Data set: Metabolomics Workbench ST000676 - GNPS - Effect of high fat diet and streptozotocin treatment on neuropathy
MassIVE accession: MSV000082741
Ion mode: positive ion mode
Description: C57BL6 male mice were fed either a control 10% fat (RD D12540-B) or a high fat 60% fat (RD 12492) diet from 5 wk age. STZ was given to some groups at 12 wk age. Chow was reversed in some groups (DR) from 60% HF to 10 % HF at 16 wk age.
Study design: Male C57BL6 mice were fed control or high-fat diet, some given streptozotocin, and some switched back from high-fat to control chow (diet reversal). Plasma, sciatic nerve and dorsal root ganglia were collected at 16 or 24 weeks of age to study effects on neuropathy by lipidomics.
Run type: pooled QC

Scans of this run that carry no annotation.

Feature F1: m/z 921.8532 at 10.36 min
```
[921.853, 100.0]
[616.901, 11.0]
[88.113, 9.0]
[615.893, 7.4]
[614.892, 4.7]
[615.919, 3.9]
[89.116, 3.5]
[613.912, 2.1]
[613.894, 2.0]
[855.710, 1.9]
[879.733, 1.4]
[853.736, 1.3]
[577.503, 1.3]
[617.891, 1.2]
[879.797, 1.1]
[853.723, 1.0]
[639.414, 0.9]
[850.791, 0.9]
[575.524, 0.9]
[576.518, 0.7]
[89.074, 0.7]
[639.456, 0.6]
[633.882, 0.6]
[614.870, 0.6]
[578.537, 0.6]
[918.932, 0.6]
[904.760, 0.5]
[861.771, 0.5]
```

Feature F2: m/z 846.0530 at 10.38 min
```
[184.073, 100.0]
[573.484, 65.8]
[601.522, 21.3]
[185.075, 15.7]
[551.524, 13.6]
```

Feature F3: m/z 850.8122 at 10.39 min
```
[577.511, 100.0]
[576.507, 82.7]
[553.510, 33.5]
[552.507, 33.2]
[551.497, 31.1]
[575.504, 24.5]
[579.527, 22.2]
[550.491, 21.0]
[578.523, 19.6]
[549.487, 8.6]
[605.541, 5.7]
[604.538, 5.2]
[833.747, 4.7]
```

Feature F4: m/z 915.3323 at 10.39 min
```
[915.335, 100.0]
[611.880, 64.6]
[610.873, 62.7]
[612.886, 45.1]
[613.892, 19.6]
[609.868, 7.8]
[614.895, 3.1]
```

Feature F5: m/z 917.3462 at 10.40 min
```
[917.345, 100.0]
[612.885, 99.3]
[613.892, 77.6]
[611.881, 21.4]
[614.897, 14.3]
[914.419, 3.0]
```

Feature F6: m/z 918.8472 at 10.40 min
```
[613.892, 100.0]
[614.896, 39.6]
[612.887, 10.6]
[918.850, 6.8]
```

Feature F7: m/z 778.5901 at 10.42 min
```
[778.592, 100.0]
[116.142, 33.8]
[743.617, 8.3]
[743.646, 8.3]
[389.297, 4.2]
[761.634, 4.0]
[663.607, 3.7]
[743.578, 2.9]
[637.517, 2.7]
[473.326, 1.6]
```

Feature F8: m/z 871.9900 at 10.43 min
```
[184.072, 100.0]
[601.527, 57.9]
[855.753, 46.1]
[854.729, 46.0]
[686.641, 41.3]
[574.477, 40.9]
[575.514, 37.8]
[600.489, 32.2]
[600.527, 32.2]
[599.510, 32.1]
[576.515, 31.5]
[573.472, 25.2]
[687.616, 20.7]
[574.497, 18.9]
[573.511, 18.9]
[574.509, 12.6]
[599.487, 12.4]
[577.513, 6.3]
```

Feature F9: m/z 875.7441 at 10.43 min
```
[602.522, 100.0]
[576.505, 99.1]
[578.521, 84.3]
[575.502, 67.7]
[601.519, 59.8]
[577.518, 55.1]
[858.762, 28.9]
[604.538, 26.5]
[603.534, 12.1]
[574.489, 7.2]
[840.749, 4.8]
[263.236, 4.8]
[872.984, 4.1]
[573.485, 3.8]
```

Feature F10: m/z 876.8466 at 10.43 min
```
[577.511, 100.0]
[603.525, 90.5]
[576.506, 82.5]
[602.523, 72.8]
[579.525, 66.2]
[578.522, 63.3]
[575.503, 30.0]
[859.767, 26.1]
[601.517, 21.4]
[605.539, 18.1]
[604.537, 14.3]
[574.487, 4.8]
[841.756, 3.8]
[873.994, 3.5]
```

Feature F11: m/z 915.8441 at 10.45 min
```
[611.878, 100.0]
[612.884, 79.2]
[610.871, 43.9]
[613.891, 30.1]
[59.063, 6.2]
[609.870, 3.5]
[614.894, 3.1]
```

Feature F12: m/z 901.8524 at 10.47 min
```
[602.521, 100.0]
[604.536, 77.1]
[601.517, 75.4]
[884.777, 60.2]
[603.533, 55.7]
[600.507, 30.3]
[599.503, 17.1]
[628.539, 10.7]
[866.766, 9.5]
[606.551, 8.0]
[578.523, 7.4]
[898.923, 5.7]
[263.236, 5.0]
[339.289, 4.7]
[627.535, 4.5]
[605.551, 4.1]
[576.506, 4.1]
[265.253, 4.0]
[577.516, 3.4]
```

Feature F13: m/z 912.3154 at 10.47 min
```
[912.316, 100.0]
[608.854, 25.6]
[609.866, 20.2]
[607.856, 16.7]
[610.873, 13.7]
[611.878, 9.2]
[612.885, 5.4]
[602.525, 1.9]
[601.522, 1.9]
[606.844, 1.9]
[604.539, 1.8]
[613.885, 1.5]
[603.541, 1.3]
[600.504, 1.0]
[884.795, 1.0]
[591.533, 0.8]
```

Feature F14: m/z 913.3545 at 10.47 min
```
[609.868, 100.0]
[610.875, 85.3]
[608.860, 84.5]
[611.876, 57.9]
[612.883, 35.5]
[613.896, 12.8]
[607.855, 8.6]
```

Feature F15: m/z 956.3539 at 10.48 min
```
[956.362, 100.0]
[673.500, 4.5]
[59.063, 3.7]
[674.537, 2.0]
[672.509, 1.7]
```

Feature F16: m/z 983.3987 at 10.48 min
```
[983.394, 100.0]
[88.113, 12.2]
[357.062, 2.1]
[100.108, 0.6]
```

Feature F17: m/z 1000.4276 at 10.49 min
```
[1000.435, 100.0]
[699.555, 7.9]
[655.577, 7.8]
[102.128, 7.7]
[906.777, 3.6]
[575.515, 3.3]
[965.822, 3.0]
[932.773, 2.9]
[727.578, 2.6]
[918.266, 2.2]
[655.551, 2.1]
[727.638, 2.0]
[651.510, 1.8]
[651.535, 1.8]
[613.888, 1.8]
[918.328, 1.5]
[701.609, 1.3]
[100.108, 1.2]
[604.560, 1.2]
[118.091, 1.0]
[893.774, 0.7]
[653.555, 0.6]
```

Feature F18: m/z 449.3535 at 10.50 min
```
[59.062, 100.0]
[59.069, 37.2]
[432.274, 14.7]
[393.076, 7.0]
[102.127, 3.6]
[88.108, 3.3]
```

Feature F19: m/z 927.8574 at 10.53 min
```
[910.793, 100.0]
[628.538, 96.7]
[604.536, 55.5]
[627.534, 47.8]
[578.522, 44.1]
[654.551, 43.9]
[630.553, 33.5]
[603.534, 30.0]
[577.520, 29.2]
[602.522, 20.9]
[653.548, 18.3]
[629.547, 16.5]
[626.519, 13.6]
[892.783, 11.9]
[601.518, 10.1]
[600.506, 9.0]
[625.521, 6.6]
[339.290, 5.5]
[599.501, 5.2]
[924.851, 4.7]
[315.267, 4.6]
[606.551, 4.0]
[632.567, 4.0]
[289.250, 3.6]
[340.293, 3.1]
```

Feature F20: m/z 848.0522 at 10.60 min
```
[576.513, 100.0]
[574.489, 65.1]
[575.495, 58.2]
[549.495, 48.3]
[662.616, 38.7]
[577.522, 37.5]
[760.587, 35.4]
[548.477, 34.6]
[550.488, 24.2]
[602.518, 23.3]
[573.493, 16.7]
[601.516, 16.4]
[575.523, 14.0]
[830.758, 12.0]
[812.829, 11.9]
[602.545, 10.3]
[845.057, 9.7]
[547.462, 7.8]
[547.489, 7.8]
[480.310, 7.3]
[550.473, 7.2]
[184.074, 7.2]
[663.631, 6.5]
[547.511, 5.9]
[578.516, 4.0]
[573.466, 4.0]
[551.507, 3.9]
[662.646, 3.6]
```

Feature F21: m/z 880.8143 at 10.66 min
```
[880.802, 100.0]
[580.529, 11.1]
[579.526, 10.2]
[581.531, 7.9]
[606.544, 7.1]
[607.551, 6.0]
[605.541, 5.3]
[578.522, 5.1]
[604.529, 1.2]
[582.545, 1.1]
[577.504, 1.0]
[604.561, 0.9]
[576.508, 0.7]
[577.531, 0.5]
```

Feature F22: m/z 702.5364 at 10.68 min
```
[702.542, 100.0]
[339.289, 30.1]
[364.261, 13.9]
[313.274, 10.9]
[390.275, 6.9]
[311.259, 2.8]
[684.522, 1.8]
[392.294, 1.3]
[561.528, 0.9]
```

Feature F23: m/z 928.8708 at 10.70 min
```
[629.549, 100.0]
[631.565, 54.1]
[601.519, 47.7]
[603.534, 38.5]
[911.805, 35.7]
[627.534, 31.9]
[605.548, 21.1]
[655.564, 8.4]
[599.501, 7.5]
[893.794, 5.1]
[577.517, 4.3]
[579.535, 3.3]
```

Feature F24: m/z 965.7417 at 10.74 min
```
[883.768, 100.0]
[907.769, 43.7]
[880.767, 3.5]
[660.958, 3.1]
```

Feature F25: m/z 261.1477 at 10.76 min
```
[201.070, 100.0]
[98.974, 31.2]
[148.087, 19.1]
[98.982, 7.8]
```

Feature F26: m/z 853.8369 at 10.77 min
```
[580.540, 100.0]
[552.508, 55.5]
[579.535, 47.9]
[551.505, 30.1]
[566.522, 5.0]
```

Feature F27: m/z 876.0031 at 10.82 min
```
[576.504, 100.0]
[602.520, 68.2]
[578.521, 60.7]
[575.500, 53.9]
[577.516, 39.8]
[601.516, 33.1]
[690.650, 26.1]
[604.537, 22.5]
[603.536, 14.4]
[858.765, 11.7]
[858.740, 4.2]
```

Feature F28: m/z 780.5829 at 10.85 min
```
[780.594, 100.0]
[389.301, 35.6]
[392.293, 13.3]
[361.275, 5.3]
[475.306, 1.9]
[475.331, 1.9]
[420.323, 1.8]
[417.336, 1.8]
[745.626, 1.5]
[388.275, 1.3]
[118.123, 1.2]
[745.600, 1.1]
```

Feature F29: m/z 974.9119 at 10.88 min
```
[974.909, 100.0]
[873.776, 45.1]
[88.113, 11.3]
[872.786, 9.3]
[579.531, 4.6]
[872.749, 2.3]
[602.513, 2.2]
[956.907, 2.0]
[957.964, 2.0]
[873.838, 1.5]
```

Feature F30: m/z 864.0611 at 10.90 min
```
[564.541, 100.0]
[590.557, 88.5]
[563.539, 50.2]
[589.553, 45.7]
[846.800, 21.0]
[578.517, 19.4]
[604.536, 8.9]
[577.511, 8.6]
[592.577, 4.7]
[603.527, 4.1]
[577.533, 3.6]
[576.504, 3.2]
```

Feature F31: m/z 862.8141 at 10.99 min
```
[862.814, 100.0]
[589.556, 43.4]
[563.538, 40.2]
[565.555, 29.7]
[845.795, 12.2]
[591.569, 11.3]
[577.525, 7.2]
[603.542, 5.9]
[575.497, 5.5]
[561.531, 4.7]
[677.635, 2.3]
[537.537, 1.8]
[845.866, 1.6]
[617.584, 1.4]
```

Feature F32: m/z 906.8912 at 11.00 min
```
[605.549, 100.0]
[607.564, 54.5]
[633.581, 19.0]
[577.518, 14.1]
[579.533, 7.2]
```

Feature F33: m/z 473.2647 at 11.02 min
```
[473.265, 100.0]
[59.062, 15.1]
[413.273, 11.4]
[301.139, 4.8]
[413.250, 4.7]
[88.116, 4.5]
[414.272, 2.8]
[261.046, 2.2]
```

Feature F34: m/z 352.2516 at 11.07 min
```
[74.097, 100.0]
[352.252, 50.4]
[223.160, 3.3]
```

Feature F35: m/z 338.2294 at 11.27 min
```
[338.233, 100.0]
[59.063, 97.0]
[60.083, 57.3]
[149.022, 22.8]
[60.065, 22.0]
[321.187, 16.3]
[279.160, 12.5]
[277.891, 12.1]
[151.964, 9.0]
[205.079, 6.5]
[303.314, 6.3]
[88.116, 6.0]
[83.086, 5.8]
[255.155, 5.1]
[227.002, 4.1]
[88.107, 4.1]
[211.023, 4.0]
[149.132, 3.3]
[135.113, 3.2]
[303.235, 3.2]
[97.098, 3.1]
```

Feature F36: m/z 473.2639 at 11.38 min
```
[473.264, 100.0]
[413.263, 18.7]
[59.062, 14.0]
[88.112, 3.2]
[301.142, 2.8]
[102.129, 1.9]
[414.277, 1.5]
[386.340, 1.5]
[428.989, 1.2]
[128.953, 0.8]
[226.995, 0.8]
[357.155, 0.6]
```

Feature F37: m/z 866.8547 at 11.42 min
```
[579.530, 100.0]
[593.587, 43.5]
[565.556, 13.6]
[849.830, 6.7]
```

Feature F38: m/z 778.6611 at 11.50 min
```
[743.626, 100.0]
[725.596, 29.0]
[221.048, 22.6]
[743.598, 18.9]
[473.324, 18.0]
[116.143, 13.7]
[389.298, 11.1]
[473.343, 10.2]
[491.345, 10.0]
[761.661, 7.8]
[387.292, 7.8]
[605.563, 6.9]
[776.103, 6.3]
[761.790, 6.2]
[718.810, 6.0]
[136.954, 5.5]
[731.583, 4.6]
[237.042, 4.3]
[593.555, 4.1]
[579.526, 4.1]
[579.564, 4.1]
[193.016, 3.9]
[760.575, 3.1]
[743.570, 3.1]
[743.679, 3.1]
```

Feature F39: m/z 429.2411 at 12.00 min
```
[429.239, 100.0]
[371.162, 14.8]
[165.090, 7.7]
[88.114, 4.7]
[383.327, 4.1]
[412.258, 3.4]
[368.959, 2.7]
[324.987, 2.5]
[102.128, 2.3]
[322.869, 1.8]
[383.347, 1.7]
[412.202, 1.6]
[366.888, 1.5]
[248.976, 1.5]
[282.881, 1.3]
[324.967, 1.2]
[411.294, 1.2]
[322.888, 1.2]
[369.001, 1.2]
[227.002, 1.2]
[103.128, 1.0]
[411.936, 0.9]
[411.957, 0.9]
[412.315, 0.9]
[295.186, 0.9]
[376.916, 0.9]
[371.260, 0.9]
[59.067, 0.9]
```

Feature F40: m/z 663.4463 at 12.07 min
```
[663.451, 100.0]
[607.389, 27.1]
[495.265, 23.3]
[551.325, 22.1]
[439.200, 6.2]
[383.136, 2.1]
[327.075, 0.9]
```

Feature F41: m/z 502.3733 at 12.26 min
```
[502.375, 100.0]
[485.347, 42.0]
[88.113, 19.2]
[359.206, 12.6]
[291.235, 5.2]
[165.090, 3.1]
[301.140, 2.5]
[335.262, 2.4]
[89.061, 2.1]
[133.083, 2.0]
[102.129, 2.0]
[121.066, 1.9]
[467.418, 1.4]
[247.208, 1.3]
```
